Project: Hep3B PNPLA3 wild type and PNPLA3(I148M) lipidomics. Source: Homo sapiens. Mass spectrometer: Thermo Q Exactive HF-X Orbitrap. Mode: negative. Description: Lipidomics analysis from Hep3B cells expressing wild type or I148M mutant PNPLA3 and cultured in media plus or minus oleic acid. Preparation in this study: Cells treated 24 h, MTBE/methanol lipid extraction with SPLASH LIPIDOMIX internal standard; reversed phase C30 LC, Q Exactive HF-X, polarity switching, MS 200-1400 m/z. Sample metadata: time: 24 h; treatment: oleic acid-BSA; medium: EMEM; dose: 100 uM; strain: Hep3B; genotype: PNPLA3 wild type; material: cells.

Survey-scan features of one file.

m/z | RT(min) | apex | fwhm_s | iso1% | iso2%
783.4991 | 11.31 | 1.4e5 | 5 | - | -
868.4665 | 11.32 | 2.9e5 | 6 | - | -
1573.1025 | 11.32 | 1.9e5 | 4 | - | -
1501.0282 | 11.34 | 2.7e5 | 4 | - | -
200.6401 | 11.34 | 1.9e5 | 24 | - | -
899.5662 | 11.35 | 3.8e5 | 4 | - | -
914.5755 | 11.35 | 2.5e5 | 11 | - | -
1572.0974 | 11.36 | 2.7e5 | 5 | - | -
1647.0671 | 11.38 | 3.3e5 | 6 | - | -
232.9312 | 11.38 | 3.0e5 | 8 | - | -
325.1842 | 11.38 | 2.4e5 | 23 | - | -
1602.0653 | 11.38 | 1.5e5 | 6 | - | -
297.1530 | 11.38 | 1.3e5 | 17 | - | -
221.3937 | 11.39 | 3.5e5 | 5 | - | -
302.8306 | 11.39 | 2.7e5 | 20 | - | -
221.6442 | 11.39 | 2.6e5 | 4 | - | -
894.4820 | 11.41 | 3.5e5 | 12 | - | -
221.6382 | 11.41 | 2.9e5 | 4 | - | -
701.5843 | 11.41 | 2.1e5 | 19 | - | -
747.5996 | 11.42 | 3.5e5 | 9 | - | -
731.6223 | 11.42 | 2.4e5 | 21 | - | -
222.8777 | 11.42 | 2.3e5 | 17 | - | -
1525.0901 | 11.42 | 2.2e5 | 10 | - | -
1669.1260 | 11.42 | 2.1e5 | 6 | - | -
303.2325 | 11.42 | 2.0e5 | 11 | - | -
1553.0584 | 11.48 | 3.5e5 | 6 | 74 | -
727.6471 | 11.48 | 1.5e5 | 18 | - | -
1473.0718 | 11.48 | 1.3e5 | 10 | - | -
1556.0670 | 11.49 | 2.0e5 | 6 | 107 | -
1539.0589 | 11.49 | 1.7e5 | 4 | 100 | -
1299.7779 | 11.49 | 1.2e5 | 4 | - | -
844.5322 | 11.51 | 2.7e5 | 18 | - | -
481.3324 | 11.51 | 2.3e5 | 19 | - | -
1544.0865 | 11.51 | 1.6e5 | 10 | 117 | -
849.5488 | 11.52 | 2.8e5 | 17 | - | -
473.2825 | 11.52 | 2.4e5 | 18 | - | -
1586.1328 | 11.52 | 1.8e5 | 7 | 84 | -
1532.0924 | 11.52 | 1.6e5 | 9 | - | -
1507.0669 | 11.52 | 1.3e5 | 8 | - | -
858.5269 | 11.54 | 3.2e5 | 8 | - | -
748.5656 | 11.54 | 2.3e5 | 16 | - | -
835.5718 | 11.54 | 9.8e4 | 10 | - | -
768.5561 | 11.55 | 3.5e5 | 11 | 64 | -
814.5626 | 11.55 | 1.7e5 | 10 | - | -
594.5105 | 11.55 | 1.1e5 | 6 | - | -
297.1625 | 11.55 | 1.1e5 | 13 | - | -
845.5342 | 11.55 | 9.8e4 | 17 | - | -
777.6335 | 11.57 | 2.5e5 | 58 | - | -
832.5865 | 11.57 | 1.5e5 | 12 | - | -
1472.0690 | 11.57 | 1.4e5 | 13 | - | -
411.3843 | 11.57 | 1.2e5 | 60 | - | -
958.5346 | 11.57 | 9.9e4 | 4 | - | -
775.5974 | 11.57 | 9.7e4 | 11 | - | -
763.6007 | 11.58 | 1.8e5 | 13 | - | -
1499.0856 | 11.58 | 1.5e5 | 13 | - | -
673.4816 | 11.58 | 1.2e5 | 13 | - | -
715.6118 | 11.58 | 7.1e4 | 33 | - | -
474.2862 | 11.58 | 6.1e4 | 14 | - | -
814.5396 | 11.60 | 2.1e5 | 6 | - | -
1568.0870 | 11.60 | 2.1e5 | 10 | 76 | 91
1548.0782 | 11.60 | 1.6e5 | 4 | - | -
742.6324 | 11.60 | 1.5e5 | 10 | - | -
1557.1073 | 11.60 | 1.3e5 | 4 | - | -
719.5863 | 11.60 | 1.2e5 | 15 | - | -
219.8783 | 11.60 | 1.1e5 | 12 | - | -
859.5870 | 11.60 | 1.1e5 | 12 | - | -
339.1998 | 11.60 | 9.9e4 | 13 | - | -
1594.1038 | 11.61 | 2.2e5 | 9 | 119 | 54
1585.0685 | 11.61 | 1.9e5 | 5 | 82 | -
1525.1031 | 11.61 | 1.6e5 | 8 | - | -
810.9658 | 11.61 | 1.1e5 | 8 | - | -
202.6324 | 11.61 | 9.8e4 | 11 | - | -
221.1545 | 11.61 | 7.5e4 | 12 | - | -
218.8776 | 11.61 | 5.6e4 | 12 | - | -
299.9188 | 11.63 | 3.8e5 | 9 | - | -
878.5159 | 11.63 | 3.6e5 | 10 | - | -
860.5862 | 11.63 | 1.5e5 | 12 | - | -
810.0946 | 11.63 | 1.2e5 | 8 | - | -
740.1441 | 11.63 | 1.2e5 | 6 | - | -
1516.0661 | 11.63 | 1.2e5 | 6 | - | -
232.9314 | 11.63 | 1.1e5 | 8 | - | -
455.4104 | 11.63 | 1.1e5 | 44 | - | -
1550.0876 | 11.63 | 9.5e4 | 3 | - | -
1543.0776 | 11.63 | 8.9e4 | 7 | - | -
1555.0681 | 11.63 | 8.2e4 | 3 | - | -
843.5929 | 11.63 | 8.2e4 | 8 | - | -
1618.1016 | 11.63 | 8.0e4 | 7 | - | -
903.4928 | 11.63 | 7.8e4 | 5 | - | -
1489.0480 | 11.63 | 6.7e4 | 8 | - | -
1552.0582 | 11.64 | 3.6e5 | 7 | 83 | -
226.9781 | 11.64 | 2.6e5 | 8 | - | -
1622.0635 | 11.64 | 1.8e5 | 6 | 99 | 51
817.2948 | 11.64 | 1.5e5 | 6 | - | -
810.9462 | 11.64 | 1.3e5 | 10 | - | -
734.6878 | 11.64 | 1.2e5 | 8 | - | -
216.8792 | 11.64 | 1.2e5 | 5 | - | -
803.8473 | 11.64 | 1.2e5 | 6 | - | -
1575.0407 | 11.64 | 9.4e4 | 5 | 118 | -
202.6373 | 11.64 | 7.9e4 | 10 | - | -
743.6333 | 11.64 | 7.7e4 | 11 | - | -
1599.0656 | 11.64 | 7.4e4 | 10 | - | -
894.4823 | 11.65 | 2.7e5 | 9 | - | -
870.4824 | 11.65 | 2.1e5 | 7 | 46 | -
1482.0541 | 11.65 | 1.9e5 | 5 | 70 | 50
735.5818 | 11.65 | 1.8e5 | 20 | 62 | -
876.4991 | 11.65 | 1.6e5 | 12 | 58 | -
746.4308 | 11.65 | 1.3e5 | 9 | - | -
740.1623 | 11.65 | 1.2e5 | 6 | - | -
1502.0409 | 11.65 | 1.2e5 | 5 | - | -
220.8771 | 11.65 | 8.9e4 | 17 | - | -
842.5826 | 11.65 | 8.2e4 | 15 | - | -
848.4861 | 11.65 | 6.1e4 | 6 | - | -
879.5182 | 11.67 | 1.6e5 | 10 | - | -
900.4988 | 11.67 | 1.5e5 | 10 | 57 | -
740.8878 | 11.67 | 1.3e5 | 6 | - | -
743.5951 | 11.67 | 1.1e5 | 15 | - | -
1572.0439 | 11.67 | 8.6e4 | 7 | - | -
1542.0695 | 11.68 | 9.8e4 | 9 | - | -
1579.0749 | 11.68 | 9.2e4 | 5 | - | -
814.5023 | 11.68 | 8.3e4 | 6 | - | -
468.4499 | 11.68 | 5.9e4 | 9 | - | -
726.5084 | 11.70 | 3.1e5 | 7 | 56 | -
864.5767 | 11.70 | 2.0e5 | 14 | - | -
723.4978 | 11.70 | 1.1e5 | 11 | 72 | -
904.5338 | 11.70 | 8.7e4 | 14 | - | -
482.3356 | 11.70 | 8.4e4 | 17 | - | -
499.4357 | 11.70 | 4.9e4 | 8 | - | -
859.5312 | 11.73 | 1.8e5 | 8 | - | -
841.5782 | 11.73 | 1.5e5 | 18 | - | -
705.5268 | 11.73 | 6.7e4 | 11 | - | -
1494.1310 | 11.73 | 6.3e4 | 5 | - | -
1563.1325 | 11.74 | 1.5e5 | 10 | 93 | -
302.8334 | 11.74 | 6.8e4 | 6 | - | -
1517.1444 | 11.76 | 1.3e5 | 7 | 61 | -
734.5347 | 11.76 | 8.2e4 | 11 | - | -
1513.1168 | 11.76 | 7.5e4 | 9 | 87 | -
1555.1657 | 11.77 | 1.1e5 | 12 | - | -
1589.1491 | 11.77 | 1.0e5 | 7 | - | -
1562.1229 | 11.77 | 6.9e4 | 13 | - | -
1586.1300 | 11.77 | 5.6e4 | 17 | - | -
796.6413 | 11.77 | 5.6e4 | 5 | - | -
933.5793 | 11.79 | 2.0e5 | 11 | 48 | -
927.5632 | 11.79 | 1.7e5 | 14 | 63 | -
1539.1332 | 11.79 | 7.1e4 | 8 | - | -
995.5499 | 11.79 | 6.9e4 | 10 | - | -
454.4344 | 11.79 | 6.6e4 | 10 | - | -
1001.5654 | 11.79 | 6.0e4 | 9 | - | -
239.0923 | 11.79 | 5.8e4 | 14 | - | -
905.5326 | 11.79 | 5.6e4 | 9 | - | -
1530.1495 | 11.79 | 5.3e4 | 7 | - | -
787.5735 | 11.80 | 1.1e5 | 9 | - | -
1565.1399 | 11.80 | 7.4e4 | 9 | - | -
344.9789 | 11.80 | 7.3e4 | 51 | - | -
814.5587 | 11.80 | 6.6e4 | 15 | - | -
216.8791 | 11.80 | 5.5e4 | 10 | - | -
1550.2099 | 11.82 | 3.3e5 | 7 | 72 | 43
1581.1810 | 11.82 | 1.5e5 | 7 | 89 | -
795.5899 | 11.82 | 1.3e5 | 15 | - | -
758.5803 | 11.82 | 7.1e4 | 4 | - | -
717.5248 | 11.82 | 5.3e4 | 13 | - | -
823.5493 | 11.83 | 2.7e5 | 6 | - | -
1543.1630 | 11.83 | 2.0e5 | 13 | 95 | 49
804.2072 | 11.83 | 1.5e5 | 9 | - | -
791.0820 | 11.83 | 1.3e5 | 4 | - | -
1529.1484 | 11.83 | 9.5e4 | 11 | - | -
898.5702 | 11.83 | 9.3e4 | 18 | - | -
911.5833 | 11.83 | 8.1e4 | 9 | - | -
527.4667 | 11.83 | 7.1e4 | 44 | - | -
904.6072 | 11.83 | 5.4e4 | 11 | - | -
302.8269 | 11.83 | 5.0e4 | 6 | - | -
676.4923 | 11.84 | 1.1e5 | 4 | - | -
688.4924 | 11.86 | 2.1e5 | 9 | - | -
899.5660 | 11.86 | 1.4e5 | 10 | - | -
1574.1273 | 11.86 | 9.4e4 | 18 | - | -
1050.6947 | 11.86 | 8.5e4 | 7 | - | -
1612.1497 | 11.86 | 7.8e4 | 10 | 66 | -
852.6236 | 11.86 | 6.3e4 | 10 | - | -
203.0597 | 11.86 | 4.9e4 | 19 | - | -
851.5634 | 11.87 | 2.1e5 | 17 | - | -
650.4974 | 11.89 | 2.7e5 | 8 | 57 | -
787.5976 | 11.89 | 8.7e4 | 11 | - | -
964.5507 | 11.89 | 7.8e4 | 9 | - | -
732.5459 | 11.89 | 6.6e4 | 9 | - | -
227.0922 | 11.89 | 4.9e4 | 11 | - | -
280.9830 | 11.89 | 4.8e4 | 9 | - | -
242.1758 | 11.89 | 4.4e4 | 7 | - | -
214.1346 | 11.90 | 1.6e5 | 60 | - | -
794.5710 | 11.90 | 1.3e5 | 23 | - | -
795.6352 | 11.90 | 9.7e4 | 16 | - | -
926.5357 | 11.90 | 9.2e4 | 10 | - | -
1494.1303 | 11.90 | 8.7e4 | 6 | - | -
920.5166 | 11.90 | 8.0e4 | 14 | - | -
831.6474 | 11.90 | 7.9e4 | 19 | - | -
313.2384 | 11.90 | 7.1e4 | 23 | - | -
1607.1911 | 11.90 | 7.0e4 | 9 | - | -
509.4939 | 11.90 | 6.8e4 | 33 | - | -
223.0281 | 11.90 | 6.3e4 | 12 | - | -
708.5462 | 11.92 | 2.5e5 | 8 | - | -
880.5987 | 11.92 | 1.8e5 | 17 | - | -
1100.2721 | 11.92 | 1.1e5 | 9 | 96 | -
